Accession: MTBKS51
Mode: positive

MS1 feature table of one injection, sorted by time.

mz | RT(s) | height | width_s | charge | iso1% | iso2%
375.270 | 949 | 3.8e1 | 9 | - | - | -
526.420 | 950 | 1.4e2 | 45 | - | - | -
637.617 | 950 | 9.8e1 | 6 | - | - | -
451.385 | 950 | 9.7e1 | 5 | - | - | -
692.584 | 950 | 9.0e1 | 9 | - | - | -
379.299 | 950 | 8.7e1 | 13 | - | - | -
682.612 | 950 | 8.2e1 | 10 | - | - | -
284.907 | 950 | 7.2e1 | 2 | - | - | -
582.475 | 950 | 6.6e1 | 16 | - | - | -
412.375 | 950 | 6.1e1 | 7 | - | - | -
700.649 | 950 | 6.0e1 | 6 | - | - | -
687.640 | 950 | 5.6e1 | 5 | - | - | -
413.379 | 950 | 3.8e1 | 6 | - | - | -
249.184 | 950 | 3.6e1 | 5 | - | - | -
642.575 | 950 | 1.3e2 | 6 | - | - | -
557.466 | 950 | 1.0e2 | 9 | - | - | -
425.374 | 950 | 9.7e1 | 6 | - | - | -
141.984 | 950 | 9.7e1 | 7 | - | - | -
433.343 | 950 | 7.6e1 | 26 | - | - | -
710.624 | 950 | 7.1e1 | 8 | - | - | -
704.666 | 950 | 6.7e1 | 5 | - | - | -
617.462 | 950 | 6.4e1 | 7 | - | - | -
429.317 | 950 | 5.9e1 | 12 | - | - | -
142.994 | 950 | 5.7e1 | 13 | - | - | -
145.956 | 950 | 4.7e1 | 5 | - | - | -
479.427 | 951 | 1.3e2 | 31 | - | - | -
477.410 | 951 | 1.3e2 | 13 | - | - | -
437.376 | 951 | 9.2e1 | 11 | - | - | -
514.523 | 951 | 8.3e1 | 17 | - | - | -
641.555 | 951 | 7.7e1 | 4 | - | - | -
485.483 | 951 | 7.6e1 | 12 | - | - | -
471.354 | 951 | 7.1e1 | 14 | - | - | -
541.544 | 951 | 1.4e2 | 11 | - | - | -
487.375 | 951 | 1.1e2 | 15 | - | - | -
670.585 | 951 | 1.1e2 | 8 | - | - | -
434.362 | 951 | 8.6e1 | 58 | - | - | -
554.431 | 951 | 8.3e1 | 5 | - | - | -
486.387 | 951 | 7.0e1 | 8 | - | - | -
432.344 | 951 | 4.4e1 | 3 | - | - | -
400.378 | 951 | 4.2e1 | 7 | - | - | -
495.460 | 952 | 1.5e2 | 8 | - | - | -
624.625 | 952 | 1.5e2 | 13 | - | - | -
628.565 | 952 | 1.4e2 | 5 | - | - | -
462.397 | 952 | 1.2e2 | 58 | - | - | -
613.525 | 952 | 9.3e1 | 6 | - | - | -
186.984 | 952 | 9.3e1 | 7 | - | - | -
439.390 | 952 | 8.8e1 | 9 | - | - | -
460.374 | 952 | 7.6e1 | 6 | - | - | -
712.626 | 952 | 7.1e1 | 4 | - | - | -
686.505 | 952 | 5.1e1 | 4 | - | - | -
747.555 | 952 | 4.7e1 | 3 | - | - | -
587.519 | 952 | 1.3e2 | 8 | - | - | -
638.640 | 952 | 1.3e2 | 12 | - | - | -
670.596 | 952 | 1.3e2 | 5 | - | - | -
436.378 | 952 | 1.2e2 | 19 | - | - | -
672.615 | 952 | 1.2e2 | 21 | - | - | -
543.445 | 952 | 1.1e2 | 26 | - | - | -
623.610 | 952 | 1.0e2 | 26 | - | - | -
652.650 | 952 | 1.0e2 | 4 | - | - | -
527.414 | 952 | 8.3e1 | 8 | - | - | -
696.608 | 952 | 6.6e1 | 3 | - | - | -
412.382 | 952 | 6.4e1 | 7 | - | - | -
291.250 | 952 | 5.7e1 | 14 | - | - | -
341.279 | 952 | 5.1e1 | 13 | - | - | -
402.289 | 952 | 4.5e1 | 13 | - | - | -
575.393 | 952 | 4.4e1 | 8 | - | - | -
195.123 | 952 | 3.5e1 | 9 | - | - | -
656.575 | 953 | 1.5e2 | 3 | - | - | -
456.443 | 953 | 1.1e2 | 31 | - | - | -
700.641 | 953 | 7.0e1 | 4 | - | - | -
790.562 | 953 | 5.9e1 | 11 | - | - | -
367.310 | 953 | 5.4e1 | 6 | - | - | -
444.349 | 953 | 4.8e1 | 5 | - | - | -
102.089 | 953 | 4.3e1 | 5 | - | - | -
598.517 | 953 | 1.4e2 | 4 | - | - | -
702.528 | 953 | 1.3e2 | 10 | 1 | 66 | -
483.461 | 953 | 1.2e2 | 5 | - | - | -
599.516 | 953 | 1.2e2 | 9 | - | - | -
463.389 | 953 | 1.1e2 | 18 | - | - | -
668.600 | 953 | 8.6e1 | 8 | - | - | -
501.398 | 953 | 7.9e1 | 3 | - | - | -
718.702 | 953 | 5.2e1 | 7 | - | - | -
339.181 | 953 | 5.0e1 | 5 | - | - | -
640.569 | 954 | 1.1e2 | 3 | - | - | -
422.361 | 954 | 9.2e1 | 7 | - | - | -
380.320 | 954 | 8.6e1 | 4 | - | - | -
655.553 | 954 | 7.3e1 | 8 | - | - | -
659.612 | 954 | 7.0e1 | 11 | - | - | -
395.331 | 954 | 5.4e1 | 12 | - | - | -
694.684 | 954 | 5.1e1 | 4 | - | - | -
571.470 | 954 | 1.4e2 | 17 | - | - | -
517.440 | 954 | 1.2e2 | 24 | - | - | -
678.664 | 954 | 9.8e1 | 9 | - | - | -
411.358 | 954 | 9.8e1 | 19 | - | - | -
637.623 | 954 | 9.0e1 | 5 | - | - | -
746.548 | 954 | 8.1e1 | 24 | - | - | -
597.597 | 954 | 7.3e1 | 6 | - | - | -
409.349 | 954 | 6.6e1 | 23 | - | - | -
365.284 | 954 | 6.2e1 | 15 | - | - | -
353.286 | 954 | 6.0e1 | 17 | - | - | -
